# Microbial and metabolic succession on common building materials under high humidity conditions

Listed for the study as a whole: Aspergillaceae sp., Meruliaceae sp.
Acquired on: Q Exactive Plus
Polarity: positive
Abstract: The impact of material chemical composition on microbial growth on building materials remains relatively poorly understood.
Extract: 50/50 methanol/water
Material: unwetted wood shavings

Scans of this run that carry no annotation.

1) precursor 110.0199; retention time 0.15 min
56.965 18
61.007 22
67.054 3
68.993 26
70.013 24
70.942 2
71.940 3
72.937 71
77.001 3
77.999 100
78.999 18
79.018 11
82.996 19
85.006 9
86.006 4
86.025 3
87.004 74
88.004 19
90.948 19
94.012 13
97.953 2
97.969 13
98.961 5

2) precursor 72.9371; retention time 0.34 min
53.003 22
55.054 52
56.050 47
60.148 24
70.183 22
72.937 100

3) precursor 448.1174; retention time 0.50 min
73.047 100
75.044 9
89.875 6
98.984 6
128.054 7
149.023 9
149.045 40
150.046 7
151.041 10
153.864 7
326.985 10
343.014 13

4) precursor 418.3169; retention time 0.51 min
75.026 100
96.944 6
117.073 12
122.977 6
130.040 6
149.023 11
191.166 7
285.131 7
286.218 11

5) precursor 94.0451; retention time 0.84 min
53.019 23
54.017 3
56.965 3
58.998 11
62.024 88
63.023 8
67.022 2
67.054 3
69.032 14
71.029 99
72.028 12
75.026 4
78.037 23
79.036 4
82.014 100
83.014 15
84.011 12

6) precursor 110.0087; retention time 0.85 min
56.965 76
61.007 95
68.994 7
70.013 100
70.980 6
72.937 23
77.020 9
77.999 25
78.999 9
79.018 33
81.034 2
82.996 4
85.007 2
86.026 6
87.004 16
88.004 10
90.948 7
94.012 3
97.969 3

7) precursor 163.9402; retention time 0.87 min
56.965 4
72.937 3
74.953 4
75.026 3
82.014 100
83.014 5
84.960 37
85.963 7
86.956 7
86.964 5
89.060 3
90.948 3
100.024 23
100.991 4
101.025 2
101.965 2
105.033 5
113.964 2
114.040 3
118.943 5
121.065 3
123.040 4
126.990 2
145.018 3
145.034 3
146.081 3
146.996 5

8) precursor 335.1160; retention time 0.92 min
84.960 21
158.928 9
186.922 16
198.940 15
199.941 3
200.938 8
214.917 100
215.921 6
216.921 2
216.950 15
217.952 3
218.911 16
218.947 7
230.890 10
232.928 18
247.026 6
254.908 3
271.035 6

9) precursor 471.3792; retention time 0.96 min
84.960 5
158.928 6
186.923 12
198.940 4
214.917 100
215.920 3
216.951 3
218.910 2
230.890 3
232.928 17
344.875 13
362.884 2

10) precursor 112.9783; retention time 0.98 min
56.965 100
58.961 11
59.961 7
60.958 89
61.007 63
62.005 9
63.004 64
67.054 4
70.013 75
70.980 7
71.010 10
71.940 2
71.952 14
72.009 94
72.937 22
73.012 13
79.018 25
81.014 39
82.017 23
84.960 90
86.025 3
88.022 2
91.023 7
98.975 2
100.991 2
102.911 12
103.911 2
104.908 21

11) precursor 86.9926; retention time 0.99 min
56.965 100
61.007 14
70.013 16
70.980 6
79.018 5

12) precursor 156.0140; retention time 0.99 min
56.965 100
68.982 2
70.980 6
72.937 3
82.014 5
84.960 12
97.991 23
103.041 4
110.009 13
112.046 3
113.964 6
128.019 3

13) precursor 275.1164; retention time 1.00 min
84.960 12
158.928 15
186.922 36
187.926 2
198.940 6
204.933 4
214.917 100
215.921 10
216.917 3
216.951 4
232.928 18

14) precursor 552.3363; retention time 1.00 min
84.960 4
158.928 5
180.883 2
186.922 4
198.940 5
214.917 100
216.950 2
232.928 15
344.871 18
362.886 3
399.701 2
470.088 3

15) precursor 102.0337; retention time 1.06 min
56.965 100
60.958 5
61.007 40
70.013 42
70.980 5
79.018 15
84.960 36

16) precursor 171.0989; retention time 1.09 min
71.952 6
84.011 3
84.960 100
88.952 40
111.009 7
112.006 22
125.986 4
129.979 2
130.017 5
171.099 6

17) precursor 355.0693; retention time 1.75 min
69.033 3
71.888 2
73.047 100
75.026 3
81.033 3
83.049 4
85.028 4
87.044 2
91.057 6
123.044 4
130.050 16
137.060 3
157.051 2
160.076 4
161.096 23
164.858 3
165.960 3
176.120 3
177.091 4
206.190 3
249.184 23
266.998 3
268.977 28
270.323 3
285.009 50
286.010 4
355.067 9

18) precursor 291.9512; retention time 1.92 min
57.943 3
58.065 4
60.888 2
81.033 3
85.028 5
109.029 3
113.926 3
130.979 5
153.018 19
157.083 100
161.060 13
232.065 4

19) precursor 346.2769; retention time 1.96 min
75.026 100
81.033 4
89.041 5
93.037 9
117.073 16
153.018 96
230.211 4
242.229 5
260.240 3
286.219 66
287.222 7
304.230 30
305.232 3
311.075 4

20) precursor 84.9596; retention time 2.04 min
56.050 26
56.965 100
67.016 30
67.054 82
68.049 33

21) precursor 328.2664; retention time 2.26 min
75.026 100
89.041 2
93.037 8
98.984 62
113.963 2
117.073 15
208.954 2
218.867 2
228.965 2
237.041 2
246.722 2
246.863 3
251.055 2
286.220 12
304.230 3

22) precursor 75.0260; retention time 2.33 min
56.050 59
56.965 34
57.034 100
75.026 55

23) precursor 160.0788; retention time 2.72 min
56.942 7
72.937 13
74.042 3
75.026 16
92.053 13
97.969 27
113.964 100
114.091 3
114.966 2
118.032 27
127.979 7
133.065 5
136.042 5
141.959 11

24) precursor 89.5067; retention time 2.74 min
56.965 27
61.029 100
72.044 19
72.080 19

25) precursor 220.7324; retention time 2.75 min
58.065 100
59.069 33
174.091 17
175.095 82
176.098 6

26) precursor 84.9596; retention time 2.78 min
56.965 66
57.034 36
57.045 27
67.017 27
67.054 100
68.049 38
84.959 41

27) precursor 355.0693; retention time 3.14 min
51.979 5
73.047 65
76.098 6
118.078 10
137.060 11
161.096 63
176.120 14
177.055 14
177.091 33
231.798 7
249.185 100
264.980 10
266.996 9
268.976 11
282.987 9
285.009 41

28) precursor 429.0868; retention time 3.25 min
98.984 27
109.969 8
137.060 100
147.044 14
161.060 9
162.067 11
203.070 43
221.081 11
235.827 7

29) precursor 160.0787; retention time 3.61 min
56.942 7
72.937 13
74.042 3
75.026 16
90.948 2
92.052 13
97.969 26
113.964 100
114.091 4
114.965 3
118.032 25
127.979 7
133.065 5
136.042 5
141.959 13

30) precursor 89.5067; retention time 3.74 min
56.965 25
61.029 100
72.044 14
72.081 13

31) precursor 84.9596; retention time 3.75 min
56.965 77
57.034 69
57.994 30
58.024 30
67.017 88
67.054 100
72.874 37
76.927 37
79.926 36
79.947 43
84.959 49

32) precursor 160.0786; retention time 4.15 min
56.942 7
72.937 13
74.042 4
75.026 20
92.052 16
97.969 21
113.963 100
114.091 4
114.965 3
118.032 30
127.979 7
133.065 6
136.042 5
141.958 12

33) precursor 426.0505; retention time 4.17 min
223.976 40
237.955 13
241.987 5
246.992 100
247.996 6
265.003 2
298.999 3
316.002 7
325.986 3
326.992 2
343.995 11

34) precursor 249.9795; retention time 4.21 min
113.964 3
117.070 4
118.078 26
119.081 5
120.057 7
133.065 5
133.101 4
149.023 8
160.125 9
161.096 100
162.100 17
176.119 3

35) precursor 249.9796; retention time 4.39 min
118.078 30
119.081 3
120.057 7
133.065 2
133.101 2
149.023 6
150.068 2
160.124 7
161.096 100
162.099 23
176.120 5

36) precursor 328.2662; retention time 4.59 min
75.026 100
89.042 3
93.037 7
98.984 54
117.073 14
208.884 2
218.867 3
236.879 3
242.231 2
246.862 10
286.220 14
304.230 6

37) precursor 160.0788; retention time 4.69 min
56.942 7
72.937 12
74.042 3
75.026 19
92.052 16
97.969 23
101.060 2
113.964 100
114.091 3
114.965 3
118.032 32
127.979 7
133.065 7
136.042 5
141.958 12

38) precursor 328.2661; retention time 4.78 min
75.026 100
76.025 3
93.036 10
93.964 2
98.984 66
117.073 17
208.883 3
216.982 2
218.867 5
246.863 17
264.872 4
286.219 11
304.230 9
323.149 2

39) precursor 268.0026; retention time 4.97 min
69.033 5
98.984 24
151.039 8
151.075 10
177.090 64
192.995 9
195.101 100
226.966 6

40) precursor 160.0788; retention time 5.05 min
56.942 8
72.937 13
74.042 3
75.026 18
92.053 16
97.969 21
101.060 2
113.964 100
114.091 3
114.966 3
118.032 30
127.979 7
133.065 5
136.042 5
141.959 11
